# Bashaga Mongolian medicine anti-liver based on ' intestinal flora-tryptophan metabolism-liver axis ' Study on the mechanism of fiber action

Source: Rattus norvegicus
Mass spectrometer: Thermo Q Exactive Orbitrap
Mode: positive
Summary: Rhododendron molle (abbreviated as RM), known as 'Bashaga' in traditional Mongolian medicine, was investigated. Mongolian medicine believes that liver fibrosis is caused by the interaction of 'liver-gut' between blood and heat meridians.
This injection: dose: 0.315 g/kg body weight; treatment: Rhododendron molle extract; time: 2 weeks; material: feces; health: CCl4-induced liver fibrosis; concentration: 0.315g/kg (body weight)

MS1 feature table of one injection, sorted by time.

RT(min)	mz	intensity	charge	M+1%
10.99	313.273	1.4e6	-	-
10.99	339.163	1.2e6	-	-
10.99	339.289	1.2e6	-	-
10.99	263.237	1.0e6	-	-
10.99	281.247	6.6e5	-	-
10.99	193.159	6.0e5	-	-
10.99	376.193	4.9e5	-	-
10.99	406.329	4.9e5	-	-
10.99	646.452	4.4e5	-	-
10.99	602.427	4.1e5	-	-
10.99	634.473	3.9e5	-	-
10.99	445.277	3.5e5	-	-
10.99	514.322	3.5e5	-	-
10.99	482.325	3.0e5	-	-
10.99	613.479	2.8e5	-	-
10.99	630.441	2.2e5	-	-
10.99	467.350	2.1e5	-	-
11.02	454.305	1.8e6	-	-
11.02	535.303	1.7e6	-	-
11.02	479.312	1.1e6	1	34
11.02	543.397	7.5e5	-	-
11.02	475.378	7.1e5	-	-
11.02	826.586	3.2e5	-	-
11.06	565.443	2.5e6	-	-
11.06	200.228	1.5e6	-	-
11.06	852.603	1.1e6	1	48
11.06	479.348	1.0e6	-	-
11.06	896.629	9.0e5	1	39
11.06	130.154	7.6e5	-	-
11.06	465.370	7.1e5	-	-
11.06	169.122	5.3e5	-	-
11.06	419.351	5.3e5	-	-
11.06	782.562	5.3e5	-	-
11.06	123.117	3.8e5	-	-
11.06	662.410	3.6e5	-	-
11.06	507.231	3.5e5	-	-
11.06	465.165	3.5e5	-	-
11.06	857.559	3.3e5	-	-
11.06	641.475	3.0e5	-	-
11.06	374.225	2.6e5	-	-
11.06	243.084	2.3e5	-	-
11.10	621.469	2.7e6	-	-
11.10	136.022	2.0e6	-	-
11.10	521.384	1.6e6	2	58
11.10	413.341	1.3e6	1	36
11.10	808.577	1.2e6	1	39
11.10	501.847	1.1e6	2	52
11.10	633.469	1.1e6	-	-
11.10	369.261	8.8e5	-	-
11.10	469.343	8.4e5	-	-
11.10	368.316	6.6e5	-	-
11.10	503.836	5.9e5	-	-
11.10	228.232	4.5e5	-	-
11.10	813.531	4.3e5	-	-
11.10	643.454	3.3e5	1	66
11.10	417.336	2.7e5	-	-
11.10	288.217	2.3e5	-	-
11.13	483.366	2.5e6	-	-
11.13	383.313	1.9e6	-	-
11.13	764.551	9.0e5	1	48
11.13	319.263	7.3e5	-	-
11.13	364.305	6.7e5	-	-
11.13	386.363	4.9e5	-	-
11.13	465.334	3.2e5	-	-
11.13	200.219	2.7e5	-	-
11.13	901.584	2.4e5	-	-
11.17	479.835	1.9e6	2	49
11.17	401.341	7.2e5	-	-
11.17	481.823	4.7e5	-	-
11.17	451.316	2.9e5	-	-
11.17	725.480	2.7e5	-	-
11.20	461.362	2.4e6	-	-
11.20	457.822	2.1e6	-	-
11.20	443.352	2.0e6	1	33
11.20	892.656	1.8e6	-	-
11.20	720.524	1.1e6	1	36
11.20	469.365	1.0e6	-	-
11.20	149.132	7.9e5	-	-
11.20	676.498	7.1e5	-	-
11.20	135.117	6.9e5	-	-
11.20	163.148	6.9e5	-	-
11.20	483.344	6.4e5	-	-
11.20	446.832	6.2e5	-	-
11.20	414.303	5.8e5	-	-
11.20	460.300	4.0e5	-	-
11.20	121.101	3.9e5	-	-
11.20	600.415	3.8e5	-	-
11.20	769.506	2.7e5	-	-
11.20	589.447	2.6e5	-	-
11.24	435.809	1.3e6	2	63
11.24	575.467	1.1e6	1	40
11.24	853.581	8.3e5	-	-
11.24	130.154	7.1e5	-	-
11.24	632.473	6.7e5	-	-
11.24	438.287	5.1e5	-	-
11.24	461.325	2.3e5	-	-
11.27	421.309	1.3e6	-	-
11.27	462.310	9.9e5	-	-
11.27	415.357	8.2e5	-	-
11.27	440.326	5.2e5	-	-
11.27	410.307	2.8e5	-	-
11.31	584.400	1.6e6	-	-
11.31	809.555	1.6e6	-	-
11.31	425.378	1.5e6	1	43
11.31	384.383	1.3e6	1	19
11.31	383.313	1.1e6	-	-
11.31	443.388	9.2e5	1	38
11.31	587.380	7.7e5	-	-
11.31	363.183	7.0e5	-	-
11.31	460.414	5.5e5	-	-
11.31	584.422	3.8e5	-	-
11.31	441.331	3.7e5	-	-
11.31	544.421	2.4e5	-	-
11.31	304.300	2.3e5	-	-
11.31	670.363	2.2e5	-	-
11.35	562.387	1.7e6	-	-
11.35	765.531	1.7e6	-	-
11.35	307.263	1.2e6	-	-
11.35	383.332	7.4e5	-	-
11.35	465.370	7.0e5	1	41
11.35	401.341	5.9e5	-	-
11.35	230.140	4.3e5	-	-
11.35	400.329	3.5e5	-	-
11.35	582.545	3.2e5	-	-
11.35	137.025	2.2e5	-	-
11.38	540.374	2.3e6	2	60
11.38	542.851	2.0e6	2	61
11.38	431.352	1.6e6	1	29
11.38	721.505	1.3e6	-	-
11.38	399.398	8.7e5	-	-
11.38	469.366	7.5e5	-	-
11.38	367.336	5.9e5	-	-
11.38	188.979	2.2e5	-	-
11.42	299.258	2.6e6	-	-
11.42	518.361	2.5e6	2	53
11.42	520.839	2.0e6	-	-
11.42	453.334	1.7e6	-	-
11.42	677.479	1.6e6	-	-
11.42	281.247	1.5e6	-	-
11.42	663.447	1.1e6	-	-
11.42	457.365	8.7e5	-	-
11.42	296.295	8.5e5	-	-
11.42	263.237	8.4e5	-	-
11.42	665.924	5.9e5	-	-
11.42	330.300	5.6e5	-	-
11.42	410.399	4.1e5	-	-
11.42	586.415	4.0e5	-	-
11.42	324.201	3.4e5	-	-
11.42	631.358	2.9e5	-	-
11.42	777.574	2.6e5	-	-
11.42	403.245	2.3e5	-	-
11.45	382.331	2.6e6	-	-
11.45	641.434	2.2e6	2	73
11.45	498.825	1.6e6	-	-
11.45	930.635	1.5e6	-	-
11.45	496.348	1.5e6	-	-
11.45	633.453	1.2e6	-	-
11.45	935.591	9.8e5	-	-
11.45	644.415	8.4e5	-	-
11.45	395.331	4.8e5	-	-
11.45	442.301	3.7e5	-	-
11.45	475.341	2.5e5	-	-
11.45	513.419	2.4e5	-	-
11.45	200.313	2.4e5	-	-
11.45	210.157	2.3e5	-	-
11.45	470.331	2.2e5	-	-
11.49	886.609	2.0e6	-	-
11.49	621.898	2.0e6	2	68
11.49	441.373	1.9e6	1	30
11.49	542.389	9.5e5	-	-
11.49	476.410	8.7e5	-	-
11.49	688.550	8.1e5	-	-
11.49	235.133	4.1e5	-	-
11.49	464.389	2.9e5	-	-
11.49	425.304	2.9e5	-	-
11.49	621.508	2.6e5	-	-
11.49	326.378	2.5e5	-	-
11.53	842.583	2.4e6	1	45
11.53	483.308	2.2e6	1	31
11.53	580.350	1.6e6	-	-
11.53	589.427	1.6e6	1	29
11.53	798.557	1.5e6	-	-
11.53	412.321	1.4e6	-	-
11.53	602.363	1.1e6	-	-
11.53	545.402	1.1e6	-	-
11.53	661.407	1.0e6	1	41
11.53	522.854	8.9e5	-	-
11.53	429.336	8.4e5	-	-
11.53	110.522	7.4e5	-	-
11.53	425.341	7.4e5	-	-
11.53	544.868	6.4e5	-	-
11.53	537.535	6.0e5	-	-
11.53	527.359	5.5e5	-	-
11.53	599.464	4.4e5	-	-
11.53	393.315	4.1e5	-	-
11.56	496.421	2.3e6	1	22
11.56	371.101	1.7e6	-	-
11.56	558.337	1.6e6	-	-
11.56	445.331	1.5e6	-	-
11.56	501.375	1.2e6	-	-
11.56	554.176	1.1e6	-	-
11.56	754.530	1.1e6	-	-
11.56	803.512	1.1e6	-	-
11.56	498.363	9.7e5	-	-
11.56	500.841	8.4e5	-	-
11.56	461.325	5.3e5	-	-
11.56	427.320	4.1e5	-	-
11.56	643.453	3.7e5	1	59
11.56	485.324	3.6e5	-	-
11.56	457.330	2.7e5	-	-
11.60	217.195	1.6e6	-	-
11.60	189.164	1.4e6	-	-
11.60	452.394	1.3e6	-	-
11.60	536.324	1.0e6	2	94
11.60	457.350	9.1e5	-	-
11.60	177.164	8.3e5	-	-
11.60	203.179	8.2e5	-	-
11.60	413.324	7.3e5	-	-
11.60	175.148	6.8e5	-	-
11.60	347.316	5.3e5	-	-
11.60	391.341	5.0e5	-	-
11.60	408.368	4.6e5	-	-
11.60	133.101	4.5e5	-	-
11.63	509.356	2.1e6	2	57
11.63	400.378	9.2e5	-	-
11.63	130.154	7.1e5	-	-
11.63	369.297	6.4e5	-	-
11.63	492.298	6.3e5	-	-
11.63	191.179	5.8e5	-	-
11.63	513.338	5.1e5	-	-
11.63	257.226	5.1e5	-	-
11.63	261.221	2.9e5	-	-
11.63	499.339	2.8e5	-	-
11.63	613.478	2.7e5	-	-
11.63	543.291	2.7e5	-	-
11.63	228.196	2.1e5	-	-
11.66	961.607	2.5e6	1	57
11.66	613.443	1.4e6	1	49
11.66	559.517	1.2e6	1	42
11.66	165.091	1.1e6	-	-
11.66	577.411	8.7e5	-	-
11.66	645.469	7.7e5	1	36
11.66	489.820	7.6e5	-	-
11.66	604.527	7.0e5	-	-
11.66	395.220	6.6e5	-	-
11.66	851.570	4.7e5	-	-
11.66	497.360	2.2e5	-	-
11.70	643.490	2.5e6	-	-
11.70	802.588	1.7e6	-	-
11.70	555.398	1.3e6	1	30
11.70	557.875	9.3e5	2	67
11.70	638.535	8.5e5	-	-
11.70	631.490	8.4e5	1	45
11.70	556.530	7.8e5	1	39
11.70	112.520	4.2e5	-	-
11.70	381.351	4.1e5	-	-
11.70	589.482	3.9e5	-	-
11.70	309.279	3.8e5	-	-
11.70	582.545	3.7e5	-	-
11.70	465.165	2.9e5	-	-
11.70	573.450	2.8e5	-	-
11.70	385.292	2.4e5	-	-
11.74	533.384	2.2e6	2	52
11.74	535.862	1.6e6	-	-
11.74	354.336	1.0e6	-	-
11.74	647.485	7.7e5	1	39
11.74	578.511	5.0e5	-	-
11.74	443.388	3.5e5	-	-
11.74	409.383	2.5e5	-	-
11.77	741.475	2.2e6	1	47
11.77	511.372	1.8e6	1	27
11.77	736.519	1.7e6	-	-
11.77	714.534	1.4e6	-	-
11.77	697.449	1.3e6	1	42
11.77	692.493	7.6e5	-	-
11.77	422.274	2.4e5	-	-
11.81	916.656	2.6e6	1	58
11.81	960.683	1.5e6	-	-
11.81	670.509	1.1e6	-	-
11.81	921.611	1.1e6	-	-
11.81	384.347	1.1e6	1	29
11.81	965.637	6.8e5	-	-
11.81	310.310	5.4e5	-	-
11.81	411.326	3.5e5	-	-
11.81	473.308	3.0e5	-	-
11.85	483.381	2.0e6	1	38
11.85	419.352	1.6e6	-	-
11.85	340.284	1.6e6	-	-
11.85	877.585	1.2e6	1	38
11.85	440.326	1.2e6	1	32
11.85	607.491	8.7e5	1	51
11.85	418.344	4.9e5	-	-
11.85	399.271	2.9e5	-	-
11.85	599.412	2.7e5	-	-
11.88	413.341	2.7e6	1	34
11.88	245.190	2.3e6	-	-
11.88	645.412	2.0e6	1	50
11.88	833.558	1.7e6	1	45
11.88	479.349	1.3e6	1	30
11.88	469.329	1.3e6	-	-
11.88	219.174	1.2e6	-	-
11.88	591.459	1.1e6	1	48
11.88	589.425	1.0e6	1	38
11.88	313.252	1.0e6	-	-
11.88	611.464	9.4e5	1	58
11.88	587.409	9.0e5	1	47
11.88	177.164	7.9e5	-	-
11.88	679.547	6.5e5	-	-
11.88	371.240	6.4e5	-	-
11.88	217.195	5.6e5	-	-
11.88	175.148	5.4e5	-	-
11.88	677.507	4.8e5	-	-
11.88	623.522	4.5e5	-	-
11.88	215.179	4.1e5	-	-
11.88	445.277	3.9e5	-	-
11.88	135.117	2.5e5	-	-
11.88	655.526	2.4e5	-	-
11.92	789.532	1.1e6	1	57
11.92	455.334	6.6e5	-	-
11.92	283.263	4.1e5	-	-
11.92	455.314	4.0e5	-	-
11.92	197.081	2.7e5	-	-
11.95	740.551	2.6e6	1	47
11.95	745.506	1.0e6	1	40
11.95	484.348	7.8e5	-	-
11.95	670.467	5.2e5	-	-
11.95	592.526	5.2e5	-	-
11.95	462.463	4.0e5	-	-
11.95	606.509	2.4e5	-	-
11.95	399.212	2.2e5	-	-
11.95	618.510	2.2e5	-	-
11.99	696.525	2.6e6	1	47
11.99	535.270	2.6e6	1	34
11.99	615.459	2.5e6	-	-
11.99	701.480	1.1e6	-	-
11.99	380.209	7.5e5	-	-
11.99	675.422	5.5e5	-	-
11.99	382.205	3.9e5	-	-
11.99	639.537	3.9e5	-	-
11.99	723.537	2.7e5	-	-
11.99	126.066	2.4e5	-	-
11.99	617.512	2.2e5	-	-
11.99	678.510	2.2e5	-	-
12.02	431.352	1.3e6	-	-
12.02	298.310	9.7e5	-	-
12.02	293.247	8.0e5	-	-
12.02	455.350	7.9e5	-	-
12.02	603.497	6.0e5	1	43
12.02	718.582	3.9e5	-	-
12.02	200.268	2.4e5	-	-
12.02	631.358	2.4e5	-	-
12.02	623.464	2.2e5	-	-
12.06	284.295	2.3e6	-	-
12.06	608.472	1.6e6	1	40
12.06	564.446	1.5e6	1	28
12.06	569.402	1.3e6	-	-
12.06	633.506	4.9e5	-	-
12.06	376.259	2.2e5	-	-
12.10	437.323	2.7e6	-	-
12.10	481.350	2.5e6	1	25
12.10	279.232	2.0e6	1	17
12.10	525.376	2.0e6	-	-
12.10	520.421	1.4e6	-	-
12.10	441.372	1.1e6	1	27
12.10	476.394	1.1e6	-	-
12.10	383.330	8.3e5	1	23
12.10	577.482	7.4e5	1	28
12.10	309.278	5.9e5	-	-
12.10	593.477	5.0e5	-	-
12.10	297.242	3.9e5	-	-
12.10	112.520	3.6e5	-	-
12.10	441.335	3.5e5	-	-
12.10	485.249	2.5e5	-	-
12.10	299.258	2.4e5	-	-
12.13	334.310	9.3e5	-	-
12.13	499.340	5.2e5	-	-
12.13	381.351	3.7e5	-	-
12.13	414.394	3.3e5	-	-
12.13	261.221	2.9e5	-	-
12.17	423.362	5.2e5	-	-
12.17	383.367	5.1e5	-	-
12.17	382.243	3.3e5	-	-
12.17	451.318	3.0e5	-	-
12.17	463.343	2.1e5	-	-
12.20	483.343	2.0e6	1	29
12.20	443.352	1.8e6	1	36
12.20	369.351	1.4e6	1	30
12.20	616.462	7.9e5	-	-
12.20	501.355	5.9e5	-	-
12.20	627.460	4.1e5	-	-
12.20	310.310	3.9e5	-	-
12.20	328.267	2.9e5	-	-
12.20	869.629	2.6e5	-	-
12.20	605.475	2.2e5	-	-
12.20	519.277	2.2e5	-	-
12.24	411.362	2.6e6	1	38
12.24	200.228	1.8e6	-	-
12.24	417.300	8.3e5	-	-
12.24	393.351	6.0e5	-	-
12.24	397.383	5.9e5	-	-
